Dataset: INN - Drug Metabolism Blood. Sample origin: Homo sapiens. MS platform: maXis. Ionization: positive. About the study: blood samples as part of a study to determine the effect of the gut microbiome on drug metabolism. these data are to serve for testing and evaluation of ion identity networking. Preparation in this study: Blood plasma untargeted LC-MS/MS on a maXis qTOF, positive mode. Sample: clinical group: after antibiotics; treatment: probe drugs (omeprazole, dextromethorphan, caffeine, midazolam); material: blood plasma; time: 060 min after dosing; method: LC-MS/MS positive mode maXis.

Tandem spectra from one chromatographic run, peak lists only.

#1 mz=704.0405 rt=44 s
644.0131[1.000],645.0162[0.114],645.9983[0.043],509.8889[0.033]

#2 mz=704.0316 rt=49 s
644.0121[1.000],645.0177[0.146],644.6691[0.053],543.0316[0.050],556.9469[0.044],84.0238[0.037],341.1008[0.037],616.0392[0.035],326.9829[0.034],483.8323[0.034],520.0619[0.034]

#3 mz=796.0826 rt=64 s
644.0124[1.000],645.0163[0.213],174.0512[0.113],580.9176[0.033],719.2756[0.033],784.0186[0.033],612.9092[0.032],644.9684[0.032],729.9444[0.032]

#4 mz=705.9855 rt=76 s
644.0119[1.000],645.0173[0.187],705.9771[0.154],646.0200[0.061],643.9193[0.052],330.0162[0.047],647.1089[0.043],508.2056[0.042],83.0630[0.037],509.8711[0.032],628.8207[0.031]

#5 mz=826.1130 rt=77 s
622.0322[1.000],205.0971[0.356],623.0426[0.128],623.0181[0.125],188.0688[0.093],480.5501[0.076],590.2999[0.073],478.8301[0.066],539.9902[0.062],212.0614[0.059],385.0424[0.059],546.9137[0.059],146.0544[0.056],645.0389[0.056],621.9552[0.054],558.0114[0.049],668.8763[0.049],486.8087[0.047],608.3090[0.044],132.9788[0.042],689.9819[0.042],415.9840[0.041],541.9111[0.041],624.0501[0.041],373.9693[0.037],760.0332[0.037],354.9500[0.035],750.0204[0.034]

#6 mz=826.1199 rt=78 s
622.0278[1.000],205.0937[0.266],623.0311[0.154],643.9943[0.056],624.0383[0.049],291.9335[0.036],144.0817[0.031],146.0613[0.031]

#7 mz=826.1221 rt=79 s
622.0292[1.000],188.0701[0.264],205.0994[0.220],623.0214[0.174],189.0745[0.089],621.9636[0.079],540.0181[0.046],622.3972[0.042],667.8659[0.035],171.0644[0.033],445.5373[0.031]

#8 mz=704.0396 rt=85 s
644.0121[1.000],645.0074[0.370],643.9596[0.112],471.3483[0.087],249.0587[0.068],590.8663[0.061],665.0435[0.061],227.0634[0.060],594.9109[0.060],428.4932[0.058],469.1146[0.058],517.9935[0.058],621.6617[0.058],586.0372[0.053],553.0785[0.049],591.9693[0.049],496.9124[0.048],635.4678[0.048],643.1295[0.046],616.9650[0.041],423.0681[0.039],641.9272[0.039],702.2113[0.037],632.8283[0.036]

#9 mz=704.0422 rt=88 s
644.0132[1.000],645.0113[0.155],472.8127[0.079],643.9376[0.045],643.8896[0.041],340.8782[0.038],585.8788[0.037],603.0352[0.037],644.0870[0.037],408.9938[0.036],257.9758[0.034],661.1502[0.033]

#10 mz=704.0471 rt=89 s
644.0093[1.000],645.0140[0.183],602.0350[0.057],646.0181[0.049],169.0214[0.047],353.9989[0.047],395.0738[0.043],609.5048[0.043],641.4954[0.041],639.6839[0.038],551.0637[0.036],644.9531[0.035],345.8731[0.032],395.8385[0.031]

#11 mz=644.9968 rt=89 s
270.9724[1.000],424.4749[1.000],397.9926[0.970],406.9481[0.909],508.9821[0.909],569.8355[0.909],603.0311[0.909],542.5204[0.788],517.0181[0.728],436.9045[0.667],635.8456[0.667],404.8319[0.546],516.1825[0.546],560.0056[0.485],563.8781[0.485]

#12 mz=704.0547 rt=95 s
644.0116[1.000],645.0110[0.200],602.0235[0.046],576.7714[0.043],646.0468[0.043],580.9672[0.037],338.8812[0.036],195.0103[0.034],626.8843[0.031]

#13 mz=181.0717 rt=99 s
181.0688[1.000],159.9689[0.150],139.9591[0.115],124.0451[0.105],113.9623[0.089],87.9415[0.060],141.9577[0.052]

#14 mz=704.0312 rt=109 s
644.0113[1.000],645.0191[0.206],643.9455[0.051],83.0226[0.043],143.0535[0.033],491.9872[0.031],618.3931[0.031]

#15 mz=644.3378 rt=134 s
195.0738[1.000],553.3698[0.909],641.0318[0.873],515.1356[0.745],230.1046[0.636],452.4705[0.636],602.2358[0.618],498.9400[0.545],602.0314[0.545],198.0846[0.527],552.0711[0.527],636.3151[0.527],329.1989[0.491],496.8635[0.491],457.9911[0.473],541.9639[0.455],558.9232[0.455],287.1202[0.436],480.8105[0.436],526.4736[0.436],539.9113[0.436],581.2795[0.436],509.2496[0.418],583.7548[0.418],212.1033[0.400],443.2269[0.400],459.1158[0.400],505.0352[0.400]

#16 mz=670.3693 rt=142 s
670.3698[1.000],216.1023[0.219],656.3439[0.200],329.1867[0.184],258.1881[0.119],454.9902[0.119],666.0048[0.110],129.1000[0.106],245.1308[0.103],570.8306[0.097],527.8699[0.090],586.4725[0.090],159.0892[0.087],649.7924[0.084],518.0159[0.081],291.0968[0.077],324.9192[0.074],293.1160[0.071],233.9889[0.068],421.9656[0.068],657.3489[0.068],650.3589[0.065],457.8044[0.061],622.0641[0.061],130.0862[0.058],566.8697[0.058],489.1669[0.055],532.9719[0.052]

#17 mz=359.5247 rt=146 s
120.0804[1.000],210.1217[0.410],175.1177[0.249],322.1857[0.192],353.8539[0.131],140.0819[0.125],170.1104[0.125],176.1203[0.119],195.1123[0.117],272.1539[0.111],158.0913[0.105],254.1581[0.104],86.0569[0.084],184.1059[0.081],332.1696[0.080],327.6862[0.075],262.1494[0.074],114.0547[0.071],194.1344[0.071],305.1595[0.071],190.0823[0.068],324.9952[0.066],192.1127[0.063],217.1353[0.062],114.1049[0.059],209.1433[0.059],268.1266[0.057],350.2488[0.057]

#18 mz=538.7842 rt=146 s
538.7850[1.000],489.3313[0.072],536.9895[0.063],535.0634[0.058],510.2623[0.055],341.3287[0.053],343.0737[0.049],530.2952[0.048],306.1811[0.047],327.8519[0.047],217.1298[0.043],434.7656[0.043],396.2151[0.042],140.0784[0.039],175.1140[0.039],157.1048[0.038],183.1094[0.038],315.0722[0.038],320.9839[0.038],438.9904[0.038],367.2536[0.037],424.2395[0.036],80.9477[0.033],281.0669[0.033],334.8630[0.033],480.8720[0.033],165.0709[0.032],446.2422[0.031]

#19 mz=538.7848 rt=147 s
538.7803[1.000],343.0578[0.094],357.1882[0.089],80.9488[0.078],530.2477[0.078],536.6187[0.078],321.1559[0.076],192.1126[0.069],466.7091[0.066],130.0978[0.064],509.2558[0.064],537.1181[0.064],344.0989[0.062],436.7011[0.061],526.3566[0.057],319.1621[0.056],306.1155[0.054],376.2058[0.054],448.0456[0.054],158.0893[0.052],361.0920[0.052],536.1230[0.052],403.2128[0.049],480.8977[0.049],456.9079[0.047],195.1002[0.045],258.9209[0.045],353.0199[0.045]

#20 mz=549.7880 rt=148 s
549.7881[1.000],110.0701[0.154],296.1527[0.119],324.1422[0.118],297.1547[0.043],138.0622[0.040],175.1166[0.032],293.0151[0.030],195.0831[0.030],169.0758[0.030],540.7766[0.024],253.0968[0.024],540.2222[0.023],216.1018[0.022],111.0693[0.021],170.0620[0.021],271.1744[0.021],165.0737[0.020],548.0441[0.020],473.2372[0.017],384.2640[0.017],307.1224[0.016],159.0734[0.015],159.0879[0.015],386.9987[0.015],337.0244[0.015],456.1817[0.015],339.1334[0.014]

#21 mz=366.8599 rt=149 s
288.2030[1.000],324.1427[0.921],296.1489[0.754],306.1168[0.567],159.0907[0.426],86.0987[0.361],355.1900[0.331],271.1757[0.325],175.1196[0.275],361.1809[0.243],213.0993[0.236],131.0659[0.207],277.0886[0.203],345.0099[0.203],360.8510[0.203],153.0634[0.174],173.1306[0.164],350.1683[0.161],228.0987[0.151],356.1545[0.148],347.1649[0.141],246.0995[0.134],325.1495[0.131],354.8492[0.131],137.0856[0.128],156.0799[0.128],285.7339[0.128],237.1274[0.125]

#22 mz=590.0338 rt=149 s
585.7747[1.000],240.1337[0.750],585.5352[0.533],586.2792[0.521],590.0258[0.335],230.0758[0.271],472.2778[0.248],497.1947[0.248],169.0596[0.228],342.0925[0.219],337.1520[0.210],539.2588[0.207],496.6010[0.205],382.1730[0.203],268.1332[0.198],205.1059[0.189],157.0958[0.187],143.0426[0.185],226.0822[0.180],586.0256[0.175],581.5269[0.173],576.9546[0.171],120.0789[0.169],568.8164[0.166],147.1126[0.155],436.1049[0.153],582.9736[0.153],577.6395[0.139]

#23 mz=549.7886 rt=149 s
549.7858[1.000],110.0705[0.188],324.1443[0.112],296.1483[0.080],316.1265[0.052],159.0907[0.045],175.1208[0.043],216.0990[0.032],297.1616[0.027],541.2749[0.026],111.0745[0.025],385.2739[0.025],472.2745[0.024],279.1275[0.023],453.1911[0.023],540.7793[0.023],473.2449[0.022],476.1546[0.022],165.0793[0.021],138.0641[0.020],176.1136[0.019],325.1524[0.019],529.2856[0.019],121.0388[0.019],326.1553[0.019],541.9225[0.019],508.2362[0.018],170.0586[0.018]

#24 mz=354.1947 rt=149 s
120.0788[1.000],210.1210[0.316],322.1866[0.298],254.1611[0.266],175.1196[0.257],305.1612[0.170],348.1898[0.165],195.1111[0.126],321.6682[0.114],274.1591[0.106],176.1168[0.098],237.1337[0.098],194.1237[0.093],112.0872[0.092],209.1330[0.083],121.0839[0.081],151.1215[0.079],158.0918[0.076],157.0973[0.075],252.1337[0.075],262.1581[0.075],155.0755[0.069],264.1635[0.069],294.1530[0.066],167.0816[0.062],227.1135[0.062],207.1076[0.060],324.9847[0.060]

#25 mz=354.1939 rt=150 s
120.0787[1.000],254.1577[0.341],322.1904[0.261],175.1199[0.213],210.1237[0.174],348.1901[0.168],321.6739[0.148],217.1335[0.121],158.0935[0.118],121.0857[0.095],162.1094[0.095],190.0992[0.089],237.1323[0.087],245.1252[0.081],193.1150[0.073],167.1200[0.070],294.0130[0.054],271.1200[0.053],290.1451[0.050],293.9086[0.050],100.0108[0.049],117.0476[0.048],318.1721[0.048],185.0935[0.047],216.1217[0.046],333.2187[0.046],195.1101[0.045],351.1758[0.045]

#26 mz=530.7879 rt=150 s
530.7845[1.000],347.6986[0.119],512.1571[0.098],246.1626[0.096],363.2115[0.096],306.6656[0.091],527.7751[0.091],484.2741[0.089],176.1317[0.084],226.1076[0.084],319.1974[0.084],515.7880[0.082],140.0778[0.077],468.7259[0.077],157.1328[0.072],422.7375[0.072],96.0456[0.070],214.0956[0.070],312.1729[0.070],512.2915[0.070],408.2422[0.068],419.1525[0.068],453.7302[0.068],467.9476[0.065],488.0470[0.065],501.7654[0.065],299.1040[0.063],359.1890[0.063]

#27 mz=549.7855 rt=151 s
549.7894[1.000],110.0704[0.050],324.1461[0.044],548.2788[0.032],296.1527[0.027],293.0113[0.026],539.9542[0.025],528.7425[0.023],288.2003[0.021],332.6714[0.021],449.4516[0.020],534.5149[0.020],138.0669[0.020],548.0842[0.019],456.2449[0.019],481.2494[0.019],475.2692[0.018],509.5991[0.018],169.1013[0.017],285.1490[0.017],428.9073[0.017],441.0206[0.017],492.5868[0.016],453.2220[0.016],474.7079[0.016],535.2568[0.016],537.7739[0.016],540.0234[0.016]

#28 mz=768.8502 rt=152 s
768.8492[1.000],645.3297[0.158],758.4148[0.078],445.2536[0.069],759.8428[0.060],646.3363[0.055],574.2980[0.053],460.1656[0.051],187.0699[0.045],760.3344[0.041],274.1023[0.037],175.1173[0.031],632.2067[0.029],647.3392[0.026],388.2306[0.024],517.1863[0.024],446.2506[0.024],446.1534[0.023],632.8052[0.023],759.4225[0.021],242.0748[0.021],632.3052[0.021],675.8182[0.020],159.0745[0.017],676.3209[0.015],432.1693[0.014],442.1619[0.014],246.1081[0.013]

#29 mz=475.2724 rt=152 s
413.8989[1.000],414.2334[0.820],357.7227[0.458],358.2227[0.381],185.1277[0.341],86.0952[0.283],157.1339[0.276],183.1486[0.242],459.2757[0.130],316.1146[0.111],282.1800[0.099],414.8960[0.092],211.1434[0.068],186.1272[0.065],442.2414[0.060],415.2288[0.059],358.7226[0.046],285.1542[0.045],158.1279[0.042],173.0891[0.038],201.0790[0.038],385.2216[0.035],435.8922[0.035],281.1211[0.032],362.7051[0.032],374.0625[0.031],408.2346[0.031]

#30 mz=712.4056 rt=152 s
712.4048[1.000],283.1783[0.127],620.8344[0.110],368.2005[0.090],135.0031[0.088],653.5327[0.086],608.3286[0.084],491.2836[0.080],707.5345[0.074],145.0595[0.072],384.7107[0.072],455.7495[0.070],509.9381[0.070],648.9635[0.068],228.1269[0.066],271.1606[0.066],568.1315[0.066],357.7264[0.064],518.2573[0.064],686.1233[0.064],406.7134[0.062],467.2500[0.062],133.9789[0.060],183.1002[0.060],425.7358[0.060],612.3509[0.060],691.3926[0.060],710.7681[0.060]
